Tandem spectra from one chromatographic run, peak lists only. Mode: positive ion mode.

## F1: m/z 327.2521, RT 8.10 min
- 327.2531/17.2
- 127.1117/100.0
- 109.1014/41.3

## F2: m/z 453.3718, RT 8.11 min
- 393.3509/52.3
- 255.2102/20.1
- 243.2103/32.9
- 241.1948/17.0
- 215.1791/28.5
- 213.1635/24.1
- 203.1792/36.1
- 201.1634/20.8
- 189.1636/12.1
- 187.1477/17.8
- 175.1478/17.4
- 173.1322/16.7
- 149.1322/14.4
- 137.1323/100.0
- 135.1167/13.7
- 123.1168/39.8
- 121.1012/12.9
- 109.1014/40.0

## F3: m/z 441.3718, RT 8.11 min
- 441.3716/100.0
- 303.2313/28.1
- 271.2414/37.5
- 257.2259/33.7
- 245.2258/40.3
- 231.2103/24.1
- 175.1479/28.3
- 161.1322/27.5
- 149.1323/31.9
- 147.1166/27.8
- 137.1323/43.8
- 135.1166/51.4
- 133.1010/41.8
- 123.1168/58.3
- 121.1012/72.5
- 119.0856/24.2
- 109.1014/77.5
- 107.0857/42.7

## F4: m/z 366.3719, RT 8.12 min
- 366.3721/72.1
- 349.3452/50.6
- 331.3350/74.0
- 177.1641/31.4
- 163.1483/38.3
- 149.1322/68.8
- 139.1118/31.4
- 135.1167/100.0
- 128.1070/35.0
- 125.0959/32.4
- 123.1166/43.8
- 121.1013/79.6
- 114.0915/60.8
- 111.1171/84.7
- 111.0804/39.6
- 109.1013/87.1
- 107.0858/45.1
- 100.0761/46.1

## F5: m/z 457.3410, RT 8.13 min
- 457.3378/15.1
- 345.2159/34.0
- 233.0909/78.6
- 120.9662/100.0

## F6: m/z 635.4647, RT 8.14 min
- 635.4668/22.5
- 617.4525/97.9
- 211.0937/100.0

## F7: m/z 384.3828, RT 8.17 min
- 384.3817/26.8
- 366.3723/55.6
- 349.3467/17.9
- 331.3355/23.2
- 163.1483/25.3
- 149.1326/41.4
- 135.1167/68.2
- 128.1071/22.3
- 125.1326/21.5
- 125.0962/30.7
- 123.1168/31.4
- 121.1012/52.4
- 114.0915/48.3
- 111.1170/100.0
- 111.0807/46.2
- 109.1013/66.7
- 107.0858/37.9
- 100.0759/38.0

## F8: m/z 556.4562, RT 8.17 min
- 521.4186/6.7
- 227.1275/6.3
- 209.1169/100.0
- 191.1064/34.0
- 181.1221/5.6
- 167.1064/48.4
- 163.1114/18.9
- 149.0960/19.3
- 145.1008/4.8
- 129.0546/12.3
- 121.1012/6.1
- 119.0856/4.7
- 109.1014/6.3
- 107.0856/4.4
- 101.0600/14.7

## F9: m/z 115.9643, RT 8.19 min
- 115.9644/100.0
- 102.3446/13.3

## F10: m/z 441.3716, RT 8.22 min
- 441.3720/100.0
- 303.2321/20.9
- 271.2415/33.1
- 257.2261/25.2
- 245.2256/32.0
- 231.2102/19.4
- 175.1482/28.2
- 163.1479/19.8
- 161.1324/25.8
- 149.1327/29.8
- 147.1168/29.2
- 137.1325/28.3
- 135.1168/46.5
- 133.1012/32.8
- 123.1169/45.4
- 121.1013/58.1
- 109.1014/64.5
- 107.0859/33.0

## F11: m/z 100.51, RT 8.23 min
- 100.1125/9.0
- 100.0760/100.0

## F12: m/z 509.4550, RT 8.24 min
- 245.2265/47.3
- 175.1483/34.9
- 165.1273/25.1
- 163.1479/29.3
- 161.1324/69.1
- 151.1114/26.7
- 149.1322/37.9
- 147.1167/52.5
- 137.1321/28.3
- 135.1168/34.3
- 133.1012/79.1
- 123.1168/63.3
- 121.1013/47.4
- 119.0857/60.1
- 111.1171/59.5
- 109.1015/100.0
- 107.0857/41.2
- 105.0700/25.8

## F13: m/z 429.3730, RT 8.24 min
- 429.3718/20.7
- 411.3608/6.8
- 233.1532/4.3
- 219.1371/8.0
- 205.1220/12.0
- 201.1272/4.1
- 191.1062/12.0
- 185.1530/7.7
- 177.0907/10.0
- 175.1114/6.7
- 165.0908/100.0
- 163.1116/18.2
- 149.0959/9.2
- 109.1012/5.7

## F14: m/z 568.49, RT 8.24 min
- 568.4960/35.7
- 550.4821/57.9
- 183.1014/9.9
- 174.1121/31.3
- 165.0908/18.8
- 156.1017/73.1
- 139.0753/23.3
- 138.0912/100.0
- 126.0914/22.3
- 125.0597/7.0
- 123.1171/5.8
- 121.1014/6.6
- 121.0650/12.0
- 120.0806/11.1
- 111.0808/8.8
- 110.0966/9.8
- 109.1013/7.3
- 108.0813/5.7

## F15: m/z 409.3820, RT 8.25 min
- 229.1947/33.1
- 215.1796/35.6
- 189.1637/39.3
- 177.1633/34.7
- 175.1478/39.2
- 173.1320/32.6
- 163.1480/35.4
- 161.1321/39.8
- 149.1323/59.1
- 147.1166/47.8
- 137.1323/46.9
- 135.1166/60.2
- 133.1010/35.6
- 123.1168/81.0
- 121.1012/72.9
- 119.0855/38.7
- 109.1014/100.0
- 107.0857/54.7

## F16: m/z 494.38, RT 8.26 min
- 311.2935/7.5
- 297.2782/100.0
- 163.0751/97.6
- 149.0595/6.4
- 105.0337/36.0

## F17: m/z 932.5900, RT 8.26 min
- 413.0349/12.6
- 395.0237/100.0
- 367.0288/13.9
- 349.0182/14.7
- 323.0391/6.6
- 321.0228/5.9

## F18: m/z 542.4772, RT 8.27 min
- 279.2313/64.3
- 261.2207/14.9
- 251.2365/30.8
- 243.2103/8.9
- 233.2260/10.0
- 183.1377/100.0
- 169.1584/9.5
- 153.1272/16.2
- 141.1271/14.5
- 137.1324/4.3
- 135.1166/9.4
- 123.1168/8.5
- 121.1012/9.7
- 109.1013/10.7
- 107.0857/4.9

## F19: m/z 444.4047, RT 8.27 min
- 203.1275/100.0
- 185.1169/16.0
- 139.1116/28.5
- 121.1013/12.8

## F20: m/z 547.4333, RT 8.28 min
- 547.4329/100.0
- 319.2236/77.3
- 291.1926/6.7
- 263.1614/5.3
- 193.0342/10.2
- 176.0269/11.4
- 175.0235/46.4
- 158.0162/6.9
- 157.0130/24.3
- 148.0321/9.8
- 147.0286/50.2
- 139.0024/5.6
- 130.0216/8.9
- 129.0182/46.9

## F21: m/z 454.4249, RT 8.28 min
- 282.2784/7.8
- 272.2574/4.7
- 254.2473/34.7
- 244.2268/16.0
- 226.2161/100.0
- 198.1848/15.0
- 111.0442/4.7

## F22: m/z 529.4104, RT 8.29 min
- 193.0338/8.8
- 175.0234/68.0
- 157.0129/51.6
- 147.0285/87.6
- 139.0023/15.9
- 129.0181/100.0
- 111.0077/4.2

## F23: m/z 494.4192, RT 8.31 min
- 365.1661/7.9
- 311.2939/7.3
- 309.1040/4.7
- 297.2781/41.7
- 193.1220/37.2
- 175.1114/62.2
- 163.0751/47.5
- 157.1010/31.8
- 149.0595/8.3
- 147.1165/41.7
- 142.0774/6.6
- 133.1011/100.0
- 131.0853/5.9
- 119.0856/23.5
- 119.0492/5.2
- 105.0701/38.8
- 105.0337/16.2
- 101.0600/17.2

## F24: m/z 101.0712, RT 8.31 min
- 101.1077/28.8
- 101.0791/13.1
- 101.0712/100.0
- 101.0348/26.8

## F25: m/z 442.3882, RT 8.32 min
- 173.0801/7.0
- 155.0700/100.0
- 127.0753/62.7
- 109.1011/5.1
- 109.0649/18.5

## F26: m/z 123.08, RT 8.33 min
- 123.1168/12.7
- 123.0917/100.0
- 123.0798/65.3
- 122.6474/3.2

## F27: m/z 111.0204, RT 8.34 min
- 106.0156/100.0

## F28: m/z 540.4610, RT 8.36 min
- 264.2684/7.8
- 250.2523/41.6
- 238.2523/12.0
- 211.1325/44.6
- 193.1220/100.0
- 175.1115/91.7
- 165.1271/17.8
- 157.1011/19.8
- 151.1116/16.8
- 147.1166/28.0
- 133.1010/63.3
- 129.0546/25.4
- 125.0595/6.0
- 119.0855/9.9
- 113.0598/45.4
- 107.0858/5.2
- 105.0701/16.1
- 101.0600/52.2

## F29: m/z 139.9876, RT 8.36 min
- 122.0713/21.9
- 116.9720/100.0

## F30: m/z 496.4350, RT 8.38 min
- 478.4211/6.7
- 195.1378/38.3
- 177.1272/100.0
- 159.1165/29.4
- 149.1323/37.9
- 139.0753/5.9
- 135.1167/47.6
- 133.1012/11.5
- 121.1011/6.7
- 121.0648/14.4
- 119.0855/6.3
- 107.0858/12.1
- 101.0600/5.8

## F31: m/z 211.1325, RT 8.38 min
- 193.1586/6.5
- 193.1223/40.3
- 175.1115/53.5
- 165.1269/8.3
- 157.1007/29.6
- 151.1116/21.7
- 149.0596/24.5
- 147.1170/34.2
- 133.1011/100.0
- 129.0547/9.3
- 124.0873/7.6
- 119.9571/10.5
- 119.0857/11.0
- 113.0599/84.9
- 109.1012/6.9
- 105.0702/33.6
- 105.0334/6.8
- 101.0599/53.2

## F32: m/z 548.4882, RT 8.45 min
- 255.2318/5.2
- 235.1294/5.4
- 227.2004/5.7
- 199.1689/39.7
- 185.1536/9.3
- 171.1377/100.0

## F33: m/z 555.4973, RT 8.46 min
- 263.2363/63.2
- 253.2524/43.0
- 245.2259/100.0
- 179.1429/32.0
- 175.1481/41.3
- 161.1322/48.6
- 151.1116/33.4
- 149.1322/42.2
- 147.1165/49.2
- 141.1272/95.0
- 137.1324/28.6
- 135.1169/31.2
- 133.1011/57.2
- 123.1168/75.7
- 121.1012/41.8
- 111.1170/67.9
- 109.1014/82.4
- 107.0857/41.3

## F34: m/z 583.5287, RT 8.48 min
- 265.2520/100.0
- 247.2415/92.4
- 195.1740/14.0
- 191.1789/16.8
- 181.1584/14.8
- 177.1634/21.6
- 167.1427/19.9
- 163.1478/30.0
- 153.1271/24.1
- 149.1322/36.2
- 139.1116/26.5
- 135.1166/38.5
- 125.0961/18.4
- 123.1168/14.8
- 121.1012/27.5
- 111.1170/14.8
- 109.1013/25.3
- 107.0857/13.5

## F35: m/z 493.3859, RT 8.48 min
- 493.3850/97.3
- 381.2603/100.0
- 269.1353/19.7

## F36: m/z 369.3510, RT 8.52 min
- 369.3510/99.1
- 259.2412/17.8
- 243.2102/20.8
- 215.1791/23.8
- 203.1788/19.1
- 201.1635/14.4
- 189.1637/21.7
- 175.1479/38.5
- 161.1322/88.9
- 149.1322/37.0
- 147.1165/100.0
- 135.1167/60.8
- 133.1009/22.8
- 123.1168/27.9
- 121.1012/25.6
- 109.1014/57.3
- 107.0858/18.1
- 105.0701/18.8

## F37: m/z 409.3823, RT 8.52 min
- 409.3820/32.5
- 368.3862/40.1
- 229.1948/30.5
- 191.1790/28.5
- 189.1635/46.9
- 177.1634/35.5
- 175.1476/33.6
- 163.1476/34.1
- 161.1322/35.1
- 149.1323/48.8
- 147.1167/36.3
- 137.1322/43.0
- 135.1167/50.2
- 133.1010/29.4
- 123.1167/61.4
- 121.1014/49.7
- 109.1013/100.0
- 107.0858/42.7

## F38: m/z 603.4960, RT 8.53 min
- 603.4957/100.0
- 321.2392/28.5
- 319.1874/33.6
- 227.2002/3.2

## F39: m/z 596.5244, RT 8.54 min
- 279.2314/74.5
- 261.2207/14.2
- 251.2365/28.7
- 243.2109/7.2
- 233.2262/8.6
- 183.1377/100.0
- 169.1588/9.4
- 169.1220/16.2
- 153.1272/15.8
- 149.1325/4.3
- 141.1271/14.9
- 135.1168/10.4
- 133.1009/4.8
- 127.1113/4.9
- 125.0961/4.6
- 123.1168/13.2
- 121.1013/11.9
- 109.1015/16.0

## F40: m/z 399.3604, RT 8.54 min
- 399.3613/100.0
- 381.3515/33.5
- 303.3048/22.8
- 241.1943/12.1
- 177.1633/11.0
- 177.1273/32.2
- 163.1476/31.4
- 163.1117/14.9
- 159.1167/12.6
- 149.1322/16.1
- 147.1171/11.4
- 135.1165/17.6
- 123.1169/18.2
- 123.0805/19.6
- 121.1013/14.7
- 109.1014/23.8
- 109.0650/89.9
- 107.0858/11.2

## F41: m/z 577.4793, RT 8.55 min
- 577.4797/100.0
- 321.2391/27.8
- 320.2273/3.5
- 319.2237/2.5
- 228.2036/42.8
- 227.2002/58.5

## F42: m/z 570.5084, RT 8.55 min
- 279.2313/80.2
- 261.2209/21.3
- 251.2364/30.9
- 243.2106/10.2
- 233.2261/13.3
- 183.1377/100.0
- 169.1585/8.8
- 153.1272/22.2
- 153.0909/4.3
- 149.1323/5.8
- 141.1272/17.8
- 137.1323/5.6
- 135.1167/12.4
- 125.0963/4.3
- 123.1170/10.3
- 121.1012/13.4
- 109.1014/12.8
- 107.0857/5.7

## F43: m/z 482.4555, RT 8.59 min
- 282.2787/14.3
- 272.2574/4.0
- 254.2474/23.9
- 244.2268/15.1
- 227.2002/4.2
- 226.2162/100.0

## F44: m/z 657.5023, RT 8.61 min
- 657.5049/100.0
- 375.2500/12.8
- 345.2039/5.6
- 339.2878/5.0
- 319.2238/46.4
- 317.1710/6.0

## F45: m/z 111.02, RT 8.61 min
- 111.0918/100.0
- 111.0678/2.6
- 111.0554/1.3
- 111.0444/2.5
- 110.0715/3.5

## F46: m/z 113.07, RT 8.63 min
- 113.1075/100.0
- 113.0905/66.8
- 113.0837/16.8
- 113.0712/57.6
- 113.0603/21.4

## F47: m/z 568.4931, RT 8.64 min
- 311.2578/21.8
- 297.2417/20.7
- 211.1324/48.9
- 193.1220/100.0
- 175.1115/91.3
- 165.1268/18.4
- 157.1006/23.2
- 151.1116/23.5
- 147.1167/32.1
- 133.1012/74.8
- 129.0547/21.9
- 125.0600/8.2
- 121.1012/22.5
- 119.0856/8.3
- 113.0598/51.1
- 109.1012/17.5
- 105.0701/16.6
- 101.0599/57.7

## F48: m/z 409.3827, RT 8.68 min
- 409.3844/74.1
- 271.2418/55.3
- 259.2413/48.8
- 257.2253/27.4
- 231.2103/93.2
- 205.1952/29.3
- 203.1784/34.6
- 191.1789/28.6
- 177.1636/41.6
- 163.1477/26.0
- 161.1321/25.6
- 149.1321/63.8
- 137.1322/100.0
- 135.1167/45.7
- 123.1170/55.6
- 121.1009/40.0
- 109.1014/97.1
- 107.0857/33.4

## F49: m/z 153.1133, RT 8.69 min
- 153.1133/76.4
- 136.0868/33.4
- 135.1165/5.1
- 112.0871/100.0
- 111.0918/22.0
- 111.0799/9.4
- 110.0715/20.2
- 109.1014/5.5

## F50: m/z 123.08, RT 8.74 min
- 123.0795/100.0
- 104.6899/2.4

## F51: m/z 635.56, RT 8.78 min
- 338.2767/5.3
- 337.2725/4.6
- 284.2666/7.1
- 283.2623/9.3
- 256.2347/57.8
- 255.2313/71.5
- 228.2036/61.0
- 227.2001/100.0

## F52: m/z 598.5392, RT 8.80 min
- 323.2577/10.0
- 279.2314/77.1
- 261.2204/15.2
- 251.2370/23.4
- 243.2110/9.1
- 233.2256/17.1
- 183.1376/100.0
- 173.1330/5.4
- 169.1585/5.3
- 161.1330/6.5
- 153.1271/22.8
- 141.1270/17.9
- 137.1327/6.7
- 135.1167/16.8
- 133.0858/7.1
- 123.1163/9.9
- 121.1010/17.3
- 109.1017/16.4

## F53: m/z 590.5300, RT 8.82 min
- 283.2627/10.3
- 255.2314/97.1
- 227.2002/100.0

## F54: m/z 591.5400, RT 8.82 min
- 284.2659/6.2
- 283.2629/9.1
- 256.2347/74.5
- 255.2314/82.3
- 228.2036/67.8
- 227.2001/100.0

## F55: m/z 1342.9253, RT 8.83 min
- 664.4564/6.2
- 663.4528/6.8
- 608.3934/31.6
- 607.3902/37.7
- 552.3309/60.3
- 551.3276/89.4
- 496.2681/54.6
- 495.2650/100.0
- 440.2058/7.0
- 439.2024/14.8

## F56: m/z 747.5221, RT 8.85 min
- 551.3281/50.4
- 531.4108/6.4
- 495.2649/100.0
- 470.2158/5.5
- 467.5110/5.5
- 467.1266/5.2
- 440.0898/4.9
- 439.2035/18.7
- 335.2182/24.6
- 105.0336/4.9

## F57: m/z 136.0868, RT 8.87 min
- 136.0867/100.0
- 121.1012/4.7
- 121.0636/1.3
- 119.0605/5.8
- 109.0761/27.0
- 107.0854/1.4
- 107.0604/1.1

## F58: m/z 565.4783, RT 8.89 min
- 565.4792/100.0
- 327.3360/2.8
- 310.3098/20.4
- 309.3254/5.3
- 299.3053/2.4
- 282.2785/22.6
- 281.2953/3.2
- 281.2672/1.0
- 263.2554/8.1
- 262.2524/7.7

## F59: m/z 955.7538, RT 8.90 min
- 955.7556/93.6
- 657.5050/100.0
- 321.2393/14.6

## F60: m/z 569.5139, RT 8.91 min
- 281.2473/25.5
- 263.2367/58.5
- 245.2259/100.0
- 189.1635/31.8
- 175.1481/30.0
- 163.1478/24.6
- 161.1324/35.7
- 155.1425/42.6
- 149.1323/27.9
- 147.1167/43.5
- 137.1324/24.1
- 135.1163/23.4
- 133.1011/39.2
- 123.1167/44.9
- 121.1013/35.9
- 119.0855/29.9
- 111.1170/43.9
- 109.1014/80.1

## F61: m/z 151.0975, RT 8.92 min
- 151.0976/100.0
- 134.0710/10.3
- 124.0868/13.6
- 111.0792/71.2
- 110.0714/47.9
- 109.0762/6.9
- 109.0650/3.4
- 107.0857/9.6

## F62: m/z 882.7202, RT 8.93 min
- 458.8723/4.2
- 436.9746/4.6
- 283.2625/100.0
- 269.2465/7.8
- 255.2314/51.8
- 227.2002/27.0

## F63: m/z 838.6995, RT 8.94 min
- 283.2626/100.0
- 269.2475/8.2
- 255.2315/46.7
- 227.2003/13.5
- 133.0858/4.1

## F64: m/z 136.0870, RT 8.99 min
- 136.0868/100.0
- 121.1013/7.2
- 121.0641/1.7
- 119.0603/6.2
- 109.0762/25.9
- 107.0609/1.9

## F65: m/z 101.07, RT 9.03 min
- 101.1076/45.1
- 101.0793/13.8
- 101.0713/100.0
- 101.0349/83.3

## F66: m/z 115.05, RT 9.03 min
- 115.0504/100.0
- 106.9619/5.3

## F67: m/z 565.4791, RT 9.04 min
- 565.4790/100.0
- 327.3363/1.8
- 310.3095/19.1
- 309.3253/3.9
- 299.3073/2.6
- 282.2785/18.7
- 281.2944/4.0

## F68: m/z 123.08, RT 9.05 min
- 123.0793/100.0
- 112.0028/2.2
- 110.9407/2.4

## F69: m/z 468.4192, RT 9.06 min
- 468.4196/100.0
- 410.3761/59.1
- 342.3153/23.0
- 220.2057/42.1
- 194.1536/20.8
- 152.1432/48.9
- 149.1317/21.3
- 147.1166/26.4
- 137.1322/17.8
- 135.1168/33.3
- 133.1009/30.2
- 126.0914/27.1
- 123.1168/31.4
- 121.1013/35.9
- 119.0858/16.2
- 109.1013/51.7
- 107.0856/42.2
- 105.0703/19.1

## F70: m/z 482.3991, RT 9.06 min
- 482.3979/100.0
- 464.3860/14.8
- 166.1227/15.6
- 149.1323/42.8
- 148.1119/16.1
- 147.1164/21.3
- 138.0912/51.0
- 137.1324/24.1
- 135.1167/30.4
- 133.1010/22.9
- 124.0759/14.1
- 123.1169/24.6
- 121.1012/48.5
- 119.0854/14.9
- 109.1013/48.2
- 108.0810/32.9
- 107.0858/56.6
- 105.0701/17.1

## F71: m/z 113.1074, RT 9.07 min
- 113.1074/100.0
- 113.0904/69.9
- 113.0836/14.5
- 113.0713/45.4
- 113.0600/12.0
- 113.0354/1.6

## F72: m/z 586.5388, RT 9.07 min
- 309.2771/5.6
- 295.2625/28.9
- 283.2618/7.2
- 281.2469/100.0
- 267.2317/9.7
- 253.2157/7.5
- 219.2101/12.1
- 135.1167/10.2
- 123.1166/4.2
- 121.1011/16.1
- 109.1015/5.2

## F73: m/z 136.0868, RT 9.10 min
- 136.0867/100.0
- 121.1010/7.8
- 121.0634/1.5
- 119.0604/6.8
- 109.0762/26.4
- 109.0106/1.8
- 108.0888/1.2
- 107.0609/2.0

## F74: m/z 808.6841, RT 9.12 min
- 283.2625/100.0
- 269.2467/12.0
- 255.2314/19.2

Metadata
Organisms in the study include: Homo sapiens, Felis catus
Mass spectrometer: qExactive
Method: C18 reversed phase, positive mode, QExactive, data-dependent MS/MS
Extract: 70% methanol swab extract
Study: Fermentation Festival Samples GNPS
